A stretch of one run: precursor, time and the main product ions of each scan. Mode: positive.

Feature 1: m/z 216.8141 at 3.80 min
{"mz_array": [216.815, 210.129, 207.818, 199.119, 197.140, 196.132, 189.135, 183.119, 176.118, 170.123, 169.788, 169.109, 155.093, 146.094, 141.113, 140.081, 129.101, 126.101, 125.070, 124.086, 123.054, 120.080, 111.072, 110.070, 105.032, 95.058], "intensity_array": [159, 180, 78, 101, 103, 66, 49, 94, 83, 63, 122, 171, 57, 43, 41, 51, 383, 723, 45, 50, 103, 157, 101, 1000, 107, 43]}

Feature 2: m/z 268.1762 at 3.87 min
{"mz_array": [268.176, 266.165, 261.188, 256.216, 253.176, 252.228, 247.173, 244.163, 231.124, 221.136, 217.149, 216.815, 210.130, 207.816, 201.807, 197.139, 196.132, 179.121, 176.115, 175.122, 169.790, 169.109, 155.091, 144.082, 141.112, 129.101, 127.086, 126.101, 124.085, 123.054, 120.079, 111.072, 110.070, 101.105, 99.089, 95.059], "intensity_array": [91, 45, 191, 51, 54, 97, 61, 61, 111, 49, 401, 1000, 115, 96, 72, 164, 76, 85, 43, 46, 165, 157, 46, 69, 47, 632, 48, 404, 43, 77, 72, 56, 495, 51, 49, 44]}

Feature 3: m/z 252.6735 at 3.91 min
{"mz_array": [251.154, 249.114, 241.164, 240.186, 235.206, 232.139, 229.792, 221.130, 217.132, 216.781, 202.126, 197.134, 178.137, 177.101, 175.119, 171.101, 166.059, 159.092, 156.076, 150.056, 147.112, 136.074, 136.062, 130.064, 129.102, 124.109, 120.080, 119.084, 112.086, 111.091, 110.070, 109.967, 109.098, 108.053, 103.053, 96.079], "intensity_array": [131, 144, 115, 90, 92, 88, 83, 81, 127, 100, 83, 205, 88, 112, 90, 90, 112, 163, 319, 148, 253, 105, 83, 243, 350, 121, 1000, 105, 239, 80, 608, 90, 88, 165, 160, 144]}

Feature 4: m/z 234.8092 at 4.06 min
{"mz_array": [233.127, 231.154, 230.820, 226.151, 224.134, 220.145, 218.045, 217.157, 216.134, 205.056, 204.938, 197.118, 190.964, 187.082, 184.132, 180.115, 179.122, 178.134, 174.053, 172.785, 146.057, 143.950, 130.050, 126.102, 125.081, 122.091, 120.958, 120.078, 116.069, 112.083, 110.069, 95.059], "intensity_array": [181, 199, 169, 376, 92, 114, 114, 95, 101, 114, 95, 123, 102, 89, 152, 101, 87, 124, 126, 131, 102, 186, 89, 469, 97, 94, 87, 177, 119, 128, 1000, 107]}

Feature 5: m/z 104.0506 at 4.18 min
{"mz_array": [98.329, 98.057, 95.051], "intensity_array": [448, 1000, 793]}

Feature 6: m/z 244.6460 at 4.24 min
{"mz_array": [242.245, 230.192, 224.088, 223.086, 196.093, 195.091, 188.070, 187.125, 186.056, 182.083, 181.076, 175.120, 167.059, 160.077, 155.066, 154.070, 152.061, 145.064, 144.043, 130.083, 130.065, 129.100, 125.075, 124.095, 121.083, 120.080, 119.058, 118.074, 116.051, 115.052, 112.086, 110.069, 106.063, 103.052, 98.059, 95.057], "intensity_array": [93, 95, 340, 927, 125, 636, 229, 96, 205, 95, 1000, 100, 164, 84, 133, 382, 96, 124, 240, 167, 205, 82, 160, 85, 109, 446, 91, 89, 84, 131, 215, 271, 104, 113, 169, 85]}

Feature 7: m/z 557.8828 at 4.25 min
{"mz_array": [557.889, 556.310, 555.388, 555.347, 554.815, 554.328, 554.286, 553.967, 492.926, 492.590, 492.255, 490.263, 489.270, 486.581, 441.258, 331.726, 329.180, 326.237, 314.169, 314.136, 300.155, 296.121, 245.114, 244.129, 231.116, 230.113, 227.176, 226.118, 217.119, 215.142, 211.141, 183.149, 116.068], "intensity_array": [247, 160, 518, 407, 220, 184, 227, 144, 218, 418, 652, 189, 212, 163, 255, 160, 189, 144, 324, 282, 288, 207, 324, 369, 163, 1000, 268, 193, 252, 166, 143, 187, 227]}

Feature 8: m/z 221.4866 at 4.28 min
{"mz_array": [212.155, 210.128, 197.142, 196.132, 190.128, 188.149, 183.092, 176.130, 169.107, 165.077, 165.054, 164.092, 156.077, 138.065, 129.100, 127.102, 127.085, 126.101, 125.069, 124.086, 122.070, 121.063, 120.051, 111.089, 110.070, 95.058], "intensity_array": [296, 327, 192, 94, 123, 85, 98, 108, 122, 122, 221, 103, 121, 126, 404, 107, 132, 693, 98, 96, 97, 125, 80, 122, 1000, 133]}

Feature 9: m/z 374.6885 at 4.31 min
{"mz_array": [245.169, 245.149, 245.128, 244.165, 233.095, 226.154, 218.138, 217.133, 215.085, 185.092, 168.085, 167.081, 147.112, 140.069, 139.086, 130.085, 129.101, 122.059, 120.079, 104.051, 102.053, 101.105], "intensity_array": [118, 54, 98, 1000, 235, 125, 40, 279, 61, 416, 69, 920, 335, 62, 46, 170, 249, 90, 172, 250, 173, 46]}

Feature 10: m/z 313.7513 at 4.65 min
{"mz_array": [313.751, 301.259, 227.175, 220.167, 214.162, 213.159, 196.133, 188.176, 185.164, 171.149, 150.128, 143.088, 142.085, 115.093, 114.090], "intensity_array": [206, 147, 68, 91, 62, 517, 100, 313, 221, 66, 66, 72, 1000, 52, 870]}

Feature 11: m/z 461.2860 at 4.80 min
{"mz_array": [459.330, 459.259, 441.317, 362.199, 361.196, 360.192, 264.142, 263.138, 251.150, 244.167, 229.154, 223.154, 217.134, 215.138, 198.131, 197.128, 195.114, 183.149, 178.133, 170.136, 169.133, 166.087, 156.076, 155.080, 147.111, 136.075, 130.049, 129.102, 126.054, 120.079, 116.069, 114.089, 110.069, 98.058], "intensity_array": [43, 144, 220, 63, 224, 1000, 127, 892, 225, 57, 88, 246, 51, 78, 58, 578, 50, 58, 80, 53, 497, 41, 43, 46, 58, 79, 41, 88, 135, 56, 94, 49, 434, 198]}

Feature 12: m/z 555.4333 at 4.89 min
{"mz_array": [327.210, 326.207, 230.157, 229.154, 228.134, 200.140, 126.054, 120.079], "intensity_array": [167, 1000, 58, 529, 80, 237, 46, 43]}

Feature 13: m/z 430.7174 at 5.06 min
{"mz_array": [430.718, 429.180, 427.302, 410.295, 409.292, 391.233, 376.168, 367.271, 365.218, 337.221, 263.137, 245.169, 245.129, 244.166, 244.133, 243.133, 231.117, 230.113, 229.153, 226.153, 218.137, 217.133, 216.142, 215.138, 211.143, 183.150, 167.080, 155.081, 147.112, 136.073, 136.061, 129.101, 126.052, 120.079, 116.069, 104.052], "intensity_array": [631, 142, 510, 206, 696, 153, 126, 159, 265, 248, 133, 154, 382, 1000, 153, 834, 180, 967, 263, 246, 158, 769, 138, 746, 172, 194, 114, 187, 262, 131, 150, 283, 111, 371, 771, 353]}

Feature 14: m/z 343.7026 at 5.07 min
{"mz_array": [311.182, 278.156, 230.157, 229.154, 217.133, 215.132, 214.130, 197.103, 186.135, 183.149, 169.108, 157.108, 156.094, 155.081, 142.096, 127.085, 120.079, 114.090, 112.085, 100.110], "intensity_array": [111, 43, 128, 1000, 52, 42, 482, 130, 57, 62, 144, 85, 114, 60, 291, 43, 105, 55, 134, 41]}

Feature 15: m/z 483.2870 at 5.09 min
{"mz_array": [483.288, 474.781, 474.283, 417.740, 316.187, 308.196, 216.142, 215.139, 211.144, 183.149], "intensity_array": [57, 53, 98, 60, 79, 43, 98, 1000, 117, 90]}

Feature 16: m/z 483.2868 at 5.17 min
{"mz_array": [483.287, 474.783, 474.282, 417.740, 376.220, 367.217, 316.187, 308.196, 216.142, 215.139, 211.144, 183.149], "intensity_array": [67, 62, 97, 55, 41, 48, 80, 48, 111, 1000, 133, 101]}

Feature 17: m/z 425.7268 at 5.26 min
{"mz_array": [412.207, 411.201, 410.290, 409.291, 367.268, 354.184, 296.198, 258.133, 257.128, 245.132, 244.129, 231.118, 230.113, 229.153, 229.133, 213.088, 212.173, 201.138, 197.127, 185.164, 183.149, 169.134, 136.073, 133.059, 132.080, 129.101, 120.078, 116.068], "intensity_array": [50, 172, 121, 502, 115, 47, 71, 89, 363, 44, 204, 58, 1000, 93, 142, 101, 43, 250, 115, 46, 113, 91, 46, 68, 109, 46, 67, 227]}

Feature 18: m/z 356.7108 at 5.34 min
{"mz_array": [337.198, 300.170, 291.163, 241.147, 240.145, 230.158, 229.154, 223.119, 217.133, 212.149, 183.149, 183.124, 181.097, 169.103, 155.105, 153.101, 141.100, 120.080, 116.069], "intensity_array": [84, 42, 50, 59, 409, 138, 1000, 104, 61, 55, 54, 111, 78, 147, 363, 73, 63, 77, 141]}

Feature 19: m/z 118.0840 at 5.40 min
{"mz_array": [118.084, 97.949, 96.994], "intensity_array": [1000, 563, 479]}

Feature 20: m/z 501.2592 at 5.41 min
{"mz_array": [365.218, 337.222, 231.116, 230.113, 213.087], "intensity_array": [70, 77, 101, 1000, 94]}

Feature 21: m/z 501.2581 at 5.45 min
{"mz_array": [365.218, 337.222, 261.123, 231.116, 230.113, 215.139, 213.087, 173.128, 116.069], "intensity_array": [57, 69, 43, 107, 1000, 71, 120, 50, 92]}

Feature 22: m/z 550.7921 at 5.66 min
{"mz_array": [550.793, 419.727, 365.218, 337.223, 263.139, 245.128, 235.144, 231.116, 230.113, 217.133, 213.087, 136.074], "intensity_array": [40, 78, 129, 106, 87, 52, 113, 97, 1000, 41, 55, 68]}

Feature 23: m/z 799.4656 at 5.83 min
{"mz_array": [799.461, 795.396, 638.338, 588.308, 587.316, 547.250, 537.339, 409.280, 391.197, 376.186, 365.218, 360.192, 345.183, 344.183, 341.145, 326.206, 325.222, 314.173, 308.157, 263.139, 245.129, 244.128, 230.113, 229.155, 227.102, 226.113, 218.135, 217.135, 215.139, 213.122, 211.143, 197.128, 183.150, 147.075, 129.101, 116.069], "intensity_array": [126, 114, 117, 215, 136, 101, 210, 115, 581, 116, 118, 160, 145, 787, 101, 237, 101, 141, 110, 203, 319, 1000, 211, 554, 219, 155, 111, 212, 393, 521, 259, 203, 188, 177, 103, 169]}

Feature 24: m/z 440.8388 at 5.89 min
{"mz_array": [440.840, 439.327, 439.244, 334.762, 327.246, 326.243, 230.197, 229.153, 214.162, 213.159, 185.164, 142.084, 116.069, 114.090], "intensity_array": [65, 85, 59, 69, 163, 1000, 56, 68, 45, 243, 182, 143, 212, 57]}

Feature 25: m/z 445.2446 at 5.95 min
{"mz_array": [400.205, 399.203, 384.231, 383.228, 360.192, 337.223, 314.179, 302.150, 286.176, 264.142, 263.139, 252.134, 246.132, 245.128, 236.147, 235.144, 230.158, 229.154, 218.136, 217.133, 155.080, 137.077, 136.074, 127.085, 120.079], "intensity_array": [94, 425, 158, 869, 80, 41, 96, 43, 290, 51, 417, 46, 54, 400, 139, 956, 113, 1000, 47, 294, 218, 88, 948, 59, 58]}

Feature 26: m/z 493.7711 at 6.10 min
{"mz_array": [480.282, 422.244, 399.203, 383.226, 379.698, 366.222, 365.218, 362.703, 360.192, 337.222, 264.141, 263.139, 252.133, 245.127, 244.128, 236.147, 235.144, 229.155, 217.132, 199.144, 183.148, 171.149, 155.081, 136.075, 120.080, 117.071, 116.069], "intensity_array": [80, 42, 142, 72, 95, 49, 184, 43, 67, 149, 42, 173, 58, 103, 40, 56, 244, 178, 88, 64, 71, 96, 44, 175, 42, 70, 1000]}

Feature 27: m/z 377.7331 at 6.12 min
{"mz_array": [376.224, 282.191, 265.167, 264.140, 263.139, 260.145, 259.144, 247.154, 232.151, 231.149, 229.156, 217.133, 197.103, 195.149, 183.149, 176.131, 175.131, 174.128, 138.126, 136.074, 120.080, 118.063, 116.069, 110.068, 106.063, 105.068], "intensity_array": [205, 108, 61, 64, 617, 51, 127, 48, 113, 288, 174, 290, 55, 42, 40, 52, 143, 1000, 58, 54, 123, 273, 252, 59, 490, 50]}

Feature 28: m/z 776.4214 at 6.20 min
{"mz_array": [776.428, 774.417, 773.458, 772.460, 726.422, 725.417, 708.399, 707.405, 627.352, 626.350, 584.326, 583.325, 530.299, 474.278, 473.276, 455.265, 356.144, 342.181, 341.181, 331.160, 326.208, 296.198, 246.115, 245.113, 244.129, 230.114, 229.156, 215.138, 101.069], "intensity_array": [60, 96, 64, 102, 162, 329, 44, 96, 54, 107, 87, 172, 64, 142, 342, 54, 44, 50, 49, 59, 172, 57, 103, 1000, 105, 137, 100, 115, 55]}

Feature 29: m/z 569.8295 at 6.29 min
{"mz_array": [569.824, 486.260, 471.263, 470.761, 463.756, 455.265, 405.211, 360.191, 359.199, 358.196, 342.182, 326.208, 312.229, 263.138, 246.116, 245.113, 244.129, 230.113, 229.154, 227.102, 215.140, 213.159, 199.144, 199.106, 185.165, 171.148, 132.101, 120.080, 116.069, 101.069], "intensity_array": [44, 42, 65, 157, 43, 80, 72, 128, 62, 296, 71, 44, 118, 61, 100, 1000, 57, 119, 106, 141, 62, 273, 198, 56, 99, 114, 121, 41, 91, 50]}

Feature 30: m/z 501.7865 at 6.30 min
{"mz_array": [501.786, 473.276, 436.239, 408.193, 400.202, 399.204, 396.213, 395.709, 388.188, 387.713, 384.231, 383.228, 376.222, 337.221, 286.177, 261.125, 252.135, 245.129, 244.129, 233.164, 230.157, 229.154, 217.134, 213.159, 185.165, 183.149, 155.080, 136.075, 120.080, 116.069], "intensity_array": [164, 41, 61, 66, 44, 232, 57, 57, 58, 61, 112, 671, 179, 46, 192, 75, 47, 202, 72, 41, 148, 1000, 137, 462, 393, 61, 114, 177, 62, 130]}

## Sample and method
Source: Photorhabdus
MS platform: impact
Preparation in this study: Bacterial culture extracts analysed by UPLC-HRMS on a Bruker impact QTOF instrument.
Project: Xenorhabdus Photorhabdus GoetheUni
Tags: Xenorhabdus, Photorhabus
